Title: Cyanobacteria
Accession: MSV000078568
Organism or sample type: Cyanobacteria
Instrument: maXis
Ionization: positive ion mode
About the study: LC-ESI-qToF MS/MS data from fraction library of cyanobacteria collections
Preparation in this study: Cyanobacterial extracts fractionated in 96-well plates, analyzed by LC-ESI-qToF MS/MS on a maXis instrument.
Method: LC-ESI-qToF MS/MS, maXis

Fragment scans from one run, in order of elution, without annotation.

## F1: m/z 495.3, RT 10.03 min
Large (above 10% of base peak) | 227.0, 495.3, 495.6
Small (below 10%) | 158.8, 159.0, 226.9, 229.5, 239.0, 240.3, 252.9, 256.3, 265.1, 270.3, 270.3, 288.9, 320.2, 360.3, 362.9, 422.3, 425.3, 428.2, 440.9, 489.6, 493.2, 493.2, 493.4, 495.2, 495.4

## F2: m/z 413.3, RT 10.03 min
Large (above 10% of base peak) | 109.1, 301.1, 371.2, 410.5, 411.5, 413.3
Small (below 10%) | 107.1, 165.1, 187.1, 189.0, 194.0, 207.0, 214.3, 231.2, 233.1, 233.2, 267.3, 296.3, 328.4, 353.3, 372.2, 373.2, 411.3, 411.4, 413.3

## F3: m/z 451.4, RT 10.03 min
Large (above 10% of base peak) | 350.8, 451.4
Small (below 10%) | 142.1, 187.0, 197.1, 228.0, 262.9, 306.9, 317.0, 318.9, 329.2, 338.8, 350.9, 366.1, 371.1, 382.8, 384.3, 385.2, 387.1, 413.2, 413.3, 451.5

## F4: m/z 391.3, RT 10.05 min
Large (above 10% of base peak) | 202.0, 343.1, 391.3
Small (below 10%) | 149.0, 167.0, 167.5, 252.9, 277.2, 279.2, 323.4, 388.4, 389.3, 391.3, 391.5

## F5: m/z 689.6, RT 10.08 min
Large (above 10% of base peak) | 201.0, 226.9, 347.8, 439.2, 687.2, 689.5
Small (below 10%) | 161.1, 346.8, 346.8, 371.8, 382.3, 391.3, 430.9, 488.9, 589.4, 637.0, 657.5, 685.4, 686.4, 687.5

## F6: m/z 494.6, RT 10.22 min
Large (above 10% of base peak) | 227.0, 494.6
Small (below 10%) | 145.4, 159.0, 160.0, 215.8, 235.1, 242.3, 268.3, 270.3, 288.9, 294.9, 319.6, 341.1, 357.1, 361.3, 362.9, 396.7, 426.2, 430.9, 434.6, 449.0, 453.8, 471.8, 492.3, 492.5, 492.5, 494.2

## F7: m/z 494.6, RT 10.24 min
Large (above 10% of base peak) | 494.6
Small (below 10%) | 144.9, 159.0, 159.1, 202.2, 222.0, 227.0, 241.0, 289.9, 290.1, 301.1, 301.9, 313.2, 319.8, 355.9, 357.1, 357.2, 362.9, 387.2, 405.1, 405.8, 418.0, 432.3, 447.1, 492.5, 492.7, 494.3, 494.7

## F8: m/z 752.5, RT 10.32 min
Large (above 10% of base peak) | 142.1, 227.0, 362.9, 439.3, 493.4, 496.2, 653.3, 709.4, 710.4, 711.4, 712.4, 749.5, 749.9, 752.4, 752.6
Small (below 10%) | 294.9, 389.5, 405.8, 442.9, 472.9, 498.9, 547.8, 576.9, 603.0, 707.3, 713.4, 750.7, 750.8

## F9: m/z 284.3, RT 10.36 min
Large (above 10% of base peak) | 284.3
Small (below 10%) | 56.9, 57.3, 59.3, 102.7, 134.6, 153.7, 157.0, 161.1, 165.7, 166.2, 169.2, 176.4, 179.2, 212.2, 215.5, 216.9, 220.8, 247.2, 256.5, 266.3, 268.3, 269.3, 276.9, 279.8, 282.3, 282.4, 284.2

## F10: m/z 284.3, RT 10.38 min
Large (above 10% of base peak) | 284.3
Small (below 10%) | 54.8, 58.1, 195.3, 214.1, 222.9, 231.1, 237.1, 241.9, 247.2, 276.1, 284.1

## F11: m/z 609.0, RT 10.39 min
Large (above 10% of base peak) | 159.0, 165.1, 214.2, 226.9, 228.0, 243.2, 256.3, 260.9, 301.2, 306.9, 334.8, 355.1, 391.2, 403.9, 442.9, 470.3, 472.9, 477.2, 477.5, 494.9, 540.3, 540.9, 576.4, 605.4, 606.4, 606.4, 607.4, 608.9

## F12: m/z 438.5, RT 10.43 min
Large (above 10% of base peak) | 371.2, 438.5
Small (below 10%) | 83.0, 136.9, 147.0, 184.9, 215.3, 227.0, 242.3, 274.2, 301.0, 310.2, 321.9, 339.5, 340.4, 340.9, 362.3, 370.2, 379.3, 438.3, 438.4, 438.6, 438.6, 438.8

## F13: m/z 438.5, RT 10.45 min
Large (above 10% of base peak) | 438.5
Small (below 10%) | 123.0, 159.0, 161.1, 186.9, 186.9, 188.1, 190.9, 214.3, 221.9, 242.3, 244.0, 244.6, 270.9, 278.2, 288.9, 300.6, 320.9, 337.8, 371.2, 371.2, 373.2, 412.2, 422.9, 432.1, 438.2, 438.3, 438.4

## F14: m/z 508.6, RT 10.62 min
Large (above 10% of base peak) | 508.6
Small (below 10%) | 159.0, 166.1, 183.2, 227.0, 228.0, 253.7, 256.3, 270.0, 270.3, 278.0, 306.9, 308.9, 309.1, 357.3, 358.8, 371.2, 378.9, 388.8, 422.9, 441.3, 471.8, 475.3, 478.2, 487.7, 492.6, 506.5, 508.2

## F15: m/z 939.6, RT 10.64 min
Large (above 10% of base peak) | 227.0, 522.6, 939.6
Small (below 10%) | 159.0, 217.1, 242.9, 301.2, 336.9, 362.9, 403.4, 405.9, 430.9, 431.0, 494.6, 498.9, 523.6, 566.9, 598.9, 634.9, 644.7, 736.8, 770.8, 811.0, 839.0, 855.8, 864.5, 903.8, 914.7

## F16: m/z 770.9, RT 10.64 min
Large (above 10% of base peak) | 159.0, 226.9, 362.9, 430.9, 498.9
Small (below 10%) | 200.9, 229.0, 235.2, 242.9, 292.1, 294.9, 298.9, 315.0, 363.0, 379.9, 396.9, 566.9, 567.9, 569.0, 589.9, 634.9, 649.9, 667.4, 702.9, 742.5, 766.5, 768.7, 770.9

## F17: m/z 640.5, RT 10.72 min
Large (above 10% of base peak) | 640.4
Small (below 10%) | 133.1, 173.2, 184.9, 226.7, 226.9, 242.9, 244.2, 256.2, 283.3, 300.0, 362.9, 364.0, 371.2, 430.9, 566.8, 566.9, 568.7, 583.9, 599.0, 637.5, 638.0, 638.0, 638.6, 638.7, 640.5, 640.6, 640.7

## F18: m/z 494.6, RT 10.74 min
Large (above 10% of base peak) | 494.6
Small (below 10%) | 141.0, 159.0, 185.9, 205.1, 227.0, 260.3, 270.3, 295.0, 311.1, 357.2, 362.9, 363.8, 365.2, 380.9, 396.5, 404.8, 422.4, 430.9, 453.3, 455.3, 460.8, 477.5, 491.3, 493.0, 493.0, 494.8, 495.0

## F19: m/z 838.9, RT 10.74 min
Large (above 10% of base peak) | 51.8, 159.0, 227.0, 228.0, 243.9, 362.9, 364.9, 430.9, 431.9, 498.9, 499.2, 566.9, 567.9, 634.9, 702.9, 838.6
Small (below 10%) | 245.1, 363.9, 386.9, 438.5, 482.8, 515.9, 628.0, 704.9, 750.5, 767.6, 780.8, 805.3

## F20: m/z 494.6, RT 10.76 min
Large (above 10% of base peak) | 227.0, 494.6
Small (below 10%) | 121.9, 157.1, 159.0, 242.3, 273.2, 286.9, 288.9, 294.9, 305.8, 320.9, 326.9, 346.5, 355.8, 357.2, 357.2, 362.9, 362.9, 419.2, 430.9, 475.3, 479.3, 484.9, 489.8, 492.6, 494.3, 494.6

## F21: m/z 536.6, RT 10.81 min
Large (above 10% of base peak) | 266.0, 536.6
Small (below 10%) | 195.1, 227.0, 267.1, 270.3, 271.3, 279.1, 284.3, 285.3, 287.2, 305.2, 318.8, 326.1, 402.0, 426.8, 438.5, 444.4, 453.8, 472.9, 478.5, 492.6, 520.5, 520.6, 533.4, 533.8, 534.5, 536.7

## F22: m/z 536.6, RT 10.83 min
Large (above 10% of base peak) | 282.3, 284.3, 533.6, 534.8, 536.6
Small (below 10%) | 159.0, 186.9, 266.0, 268.3, 282.8, 285.3, 330.3, 420.8, 467.3, 471.8, 473.0, 482.5, 486.2, 492.5, 494.5, 508.2, 509.6, 515.2, 533.4, 533.9, 534.1, 534.6, 536.8

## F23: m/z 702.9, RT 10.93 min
Large (above 10% of base peak) | 159.0, 227.0, 228.0, 362.9, 430.9, 498.9, 566.9, 700.5
Small (below 10%) | 115.9, 143.8, 157.9, 174.5, 226.9, 231.1, 256.2, 263.1, 288.3, 320.9, 345.2, 353.1, 388.3, 432.8, 432.9, 570.3, 583.4, 660.7, 699.0, 699.5

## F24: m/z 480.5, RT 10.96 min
Large (above 10% of base peak) | 480.5
Small (below 10%) | 155.3, 176.0, 215.2, 221.8, 227.0, 228.2, 229.2, 230.2, 238.3, 256.3, 257.3, 283.3, 285.3, 297.3, 299.3, 355.4, 371.2, 385.1, 402.3, 425.1, 441.3, 447.1, 450.2, 451.5, 461.2, 463.5, 477.3

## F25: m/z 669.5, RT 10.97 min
Large (above 10% of base peak) | 159.0, 227.0, 294.9, 362.9, 430.9, 498.9, 566.9, 669.5
Small (below 10%) | 216.9, 229.2, 242.9, 271.0, 292.2, 363.9, 425.3, 431.9, 482.8, 510.6, 534.8, 604.8, 634.9, 659.0, 666.5, 667.5, 669.3, 669.6, 669.7, 669.8

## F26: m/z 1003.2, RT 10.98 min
Large (above 10% of base peak) | 159.0, 227.0, 522.6, 523.6, 524.6
Small (below 10%) | 174.9, 242.9, 294.9, 306.3, 315.2, 320.9, 323.0, 362.9, 364.2, 432.9, 456.8, 458.8, 503.8, 519.4, 523.7, 566.9, 671.3, 702.9, 728.8, 838.7, 907.6, 965.3, 983.3

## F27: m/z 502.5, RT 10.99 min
Large (above 10% of base peak) | 226.9, 502.5
Small (below 10%) | 159.0, 182.7, 184.9, 186.9, 188.1, 228.0, 230.9, 253.9, 263.1, 294.9, 301.0, 303.6, 363.9, 371.2, 388.9, 390.8, 397.7, 416.0, 441.0, 460.5, 462.3, 496.8, 499.4, 500.5, 500.8, 502.8

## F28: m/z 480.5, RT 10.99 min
Large (above 10% of base peak) | 256.3, 480.5
Small (below 10%) | 102.1, 121.1, 138.4, 227.0, 228.2, 238.3, 241.8, 257.3, 258.9, 270.3, 273.0, 287.1, 297.4, 298.3, 333.6, 340.4, 343.1, 360.4, 363.0, 385.2, 397.5, 405.5, 414.2, 453.2, 477.5, 478.8

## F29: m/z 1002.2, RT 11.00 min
Large (above 10% of base peak) | 227.0, 522.6, 523.6, 524.6
Small (below 10%) | 159.0, 227.9, 253.9, 277.4, 285.0, 320.9, 342.9, 362.9, 388.8, 430.9, 456.8, 498.9, 523.5, 524.8, 550.7, 593.8, 702.9, 728.8, 730.8, 796.8, 864.8, 898.0, 901.8, 975.1

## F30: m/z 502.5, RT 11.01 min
Large (above 10% of base peak) | 227.0, 500.5, 502.5
Small (below 10%) | 135.0, 159.0, 164.0, 175.1, 184.9, 228.0, 229.0, 232.9, 245.8, 252.9, 263.1, 320.9, 350.3, 388.9, 393.1, 402.4, 423.0, 454.8, 455.9, 463.1, 468.3, 499.4, 500.4, 502.3, 502.9

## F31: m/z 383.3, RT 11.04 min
Large (above 10% of base peak) | 231.1, 259.1, 315.2, 342.2, 343.2, 344.2
Small (below 10%) | 72.1, 105.0, 122.0, 139.0, 175.1, 176.9, 177.1, 181.0, 245.1, 247.1, 266.2, 271.2, 272.2, 273.2, 315.1, 317.2, 341.2, 343.5, 345.2, 381.3, 383.3, 383.3

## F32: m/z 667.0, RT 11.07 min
Large (above 10% of base peak) | 159.0, 201.0, 214.2, 227.0, 254.3, 272.2, 320.9, 362.9, 420.9, 428.8, 430.9, 462.8, 463.9, 472.9, 498.9, 500.9, 505.5, 530.8, 566.9, 584.9, 601.4, 602.2, 617.3, 663.5, 664.4, 664.5, 664.7, 667.4

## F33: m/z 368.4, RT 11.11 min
Large (above 10% of base peak) | 282.3, 283.3, 308.3, 326.3, 368.4, 368.4
Small (below 10%) | 114.1, 137.5, 138.1, 165.1, 166.0, 184.9, 208.5, 211.6, 252.9, 262.1, 282.7, 300.9, 301.2, 301.2, 304.4, 322.4, 324.3, 327.2, 327.3, 329.3, 366.2, 368.3

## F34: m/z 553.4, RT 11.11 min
Large (above 10% of base peak) | 441.2, 497.3, 498.3, 550.6, 553.4
Small (below 10%) | 227.0, 284.0, 346.2, 385.2, 440.1, 442.2, 443.2, 449.2, 465.6, 496.0, 497.1, 499.3, 508.5, 515.3, 515.3, 519.3, 551.1, 551.4, 551.6, 551.6, 551.8, 553.0, 553.6

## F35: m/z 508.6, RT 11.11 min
Large (above 10% of base peak) | 508.6
Small (below 10%) | 159.0, 167.1, 193.1, 199.1, 227.0, 229.7, 256.3, 257.3, 260.2, 267.3, 311.0, 311.2, 336.9, 347.8, 368.3, 371.2, 398.2, 430.9, 439.1, 451.5, 451.8, 460.2, 464.5, 469.3, 485.0, 505.3, 506.6

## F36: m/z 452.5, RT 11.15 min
Large (above 10% of base peak) | 452.5
Small (below 10%) | 159.0, 189.0, 200.2, 226.3, 226.9, 228.3, 242.3, 249.0, 259.0, 259.2, 260.0, 266.7, 298.9, 301.0, 314.2, 315.1, 320.9, 343.2, 351.8, 382.3, 385.2, 405.4, 450.4, 450.5, 450.9, 452.3, 452.4

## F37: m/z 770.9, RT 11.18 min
Large (above 10% of base peak) | 159.0, 227.0, 294.9, 362.9, 430.9, 498.9, 566.9, 634.9
Small (below 10%) | 227.9, 227.9, 229.0, 243.9, 263.1, 294.9, 329.2, 355.2, 355.9, 360.1, 361.0, 416.7, 431.9, 473.1, 499.0, 500.9, 505.4, 702.9, 707.1, 770.8

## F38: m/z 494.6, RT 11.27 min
Large (above 10% of base peak) | 227.0, 494.6
Small (below 10%) | 128.1, 155.4, 159.0, 181.2, 225.8, 228.0, 228.7, 242.2, 245.3, 256.3, 271.3, 274.8, 285.8, 288.2, 298.3, 301.2, 310.8, 312.1, 357.2, 362.9, 378.8, 447.8, 456.3, 492.5, 494.6, 494.9

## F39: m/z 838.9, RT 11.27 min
Large (above 10% of base peak) | 159.0, 176.4, 227.0, 227.0, 263.1, 294.9, 362.9, 367.2, 430.9, 431.9, 566.9, 634.9, 702.9, 770.9
Small (below 10%) | 216.9, 229.0, 272.2, 326.3, 327.9, 370.2, 371.2, 393.3, 498.9, 566.1, 624.7, 673.9, 700.9, 837.2

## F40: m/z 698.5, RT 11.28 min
Large (above 10% of base peak) | 105.6, 159.0, 227.0, 287.2, 294.9, 341.2, 359.1, 362.9, 412.4, 426.8, 430.9, 431.1, 483.8, 493.1, 516.5, 557.1, 566.9, 654.5, 693.8, 698.5
Small (below 10%) | 163.1, 216.9, 230.9, 311.3, 355.0, 409.8, 565.1, 566.8

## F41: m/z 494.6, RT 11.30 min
Large (above 10% of base peak) | 227.0, 494.6
Small (below 10%) | 50.8, 159.0, 223.0, 242.2, 242.3, 257.3, 270.3, 271.3, 272.3, 276.2, 277.2, 278.8, 290.8, 294.9, 329.6, 362.9, 394.9, 412.0, 447.0, 456.2, 465.5, 477.6, 478.9, 490.7, 494.3, 494.5

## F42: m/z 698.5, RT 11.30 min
Large (above 10% of base peak) | 159.0, 227.0, 362.9, 430.9, 698.5
Small (below 10%) | 161.1, 228.0, 229.0, 251.1, 281.1, 294.9, 311.3, 328.1, 354.9, 429.3, 431.9, 447.9, 493.1, 498.9, 565.2, 566.9, 634.9, 669.4, 669.5, 694.9, 695.9, 696.5, 698.7

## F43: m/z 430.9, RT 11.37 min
Large (above 10% of base peak) | 159.0, 227.0, 428.2
Small (below 10%) | 61.3, 69.0, 71.6, 86.9, 109.1, 133.3, 160.0, 205.1, 226.9, 227.9, 228.0, 229.0, 252.9, 264.1, 294.9, 312.3, 362.9, 387.0, 389.2, 427.3, 428.3, 428.4, 428.8, 429.2, 429.3

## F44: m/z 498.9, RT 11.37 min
Large (above 10% of base peak) | 159.0, 227.0, 362.9, 495.6, 496.3, 496.6
Small (below 10%) | 91.0, 171.1, 175.0, 184.9, 211.1, 228.0, 229.0, 243.2, 254.3, 256.3, 261.0, 272.3, 294.9, 320.9, 353.0, 364.9, 390.1, 430.9, 444.4, 481.5, 496.3, 496.5

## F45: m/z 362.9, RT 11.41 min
Large (above 10% of base peak) | 159.0, 227.0, 363.2
Small (below 10%) | 74.1, 91.0, 102.9, 139.1, 140.7, 149.0, 149.9, 160.0, 160.9, 193.1, 208.2, 226.7, 227.3, 228.0, 229.0, 275.2, 285.6, 293.2, 320.9, 337.8, 360.4, 361.2, 361.3, 362.7, 363.2

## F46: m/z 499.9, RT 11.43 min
Large (above 10% of base peak) | 159.0, 227.0, 362.9
Small (below 10%) | 91.0, 108.0, 118.0, 124.5, 160.0, 184.9, 185.6, 188.1, 211.2, 211.9, 228.0, 256.3, 266.0, 294.9, 320.9, 363.9, 364.9, 383.6, 404.4, 458.5, 458.9, 468.9, 496.6, 497.3, 497.6

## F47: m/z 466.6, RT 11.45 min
Large (above 10% of base peak) | 159.0, 243.3, 463.3, 464.5, 466.5
Small (below 10%) | 124.9, 164.0, 166.4, 214.3, 227.0, 227.9, 242.2, 243.3, 262.1, 263.2, 270.3, 329.2, 423.0, 430.9, 431.9, 458.2, 462.5, 464.2, 466.3, 466.4, 466.5, 466.7, 466.8

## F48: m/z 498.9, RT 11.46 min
Large (above 10% of base peak) | 159.0, 227.0, 362.9, 495.6, 496.6
Small (below 10%) | 74.2, 79.3, 91.0, 96.5, 112.1, 121.1, 158.9, 172.1, 177.1, 202.1, 228.0, 240.3, 252.9, 271.3, 294.9, 311.7, 430.9, 434.3, 495.8, 496.3, 496.3, 496.5, 496.8

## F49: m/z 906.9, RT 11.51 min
Large (above 10% of base peak) | 159.0, 227.0, 294.9, 362.9, 430.9, 498.9, 566.9, 634.9, 635.9, 702.9, 770.9, 771.9, 838.8
Small (below 10%) | 182.5, 242.9, 266.0, 296.1, 320.1, 371.9, 375.0, 388.0, 413.3, 462.9, 468.8, 568.9, 678.5, 902.6, 903.6

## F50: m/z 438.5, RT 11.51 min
Large (above 10% of base peak) | 371.2, 438.5
Small (below 10%) | 214.2, 237.0, 254.3, 322.8, 369.2, 372.2, 373.1, 373.2, 402.3, 435.4, 436.4, 437.0, 438.2, 438.4, 438.4, 438.8

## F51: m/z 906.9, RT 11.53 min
Large (above 10% of base peak) | 159.0, 227.0, 294.9, 362.9, 430.9, 498.9, 566.9, 634.9, 702.9, 770.8, 838.8
Small (below 10%) | 66.9, 125.0, 175.0, 201.0, 295.9, 336.1, 369.2, 438.5, 456.8, 523.6, 542.8, 559.3, 569.3, 642.8, 703.9, 842.1, 903.7
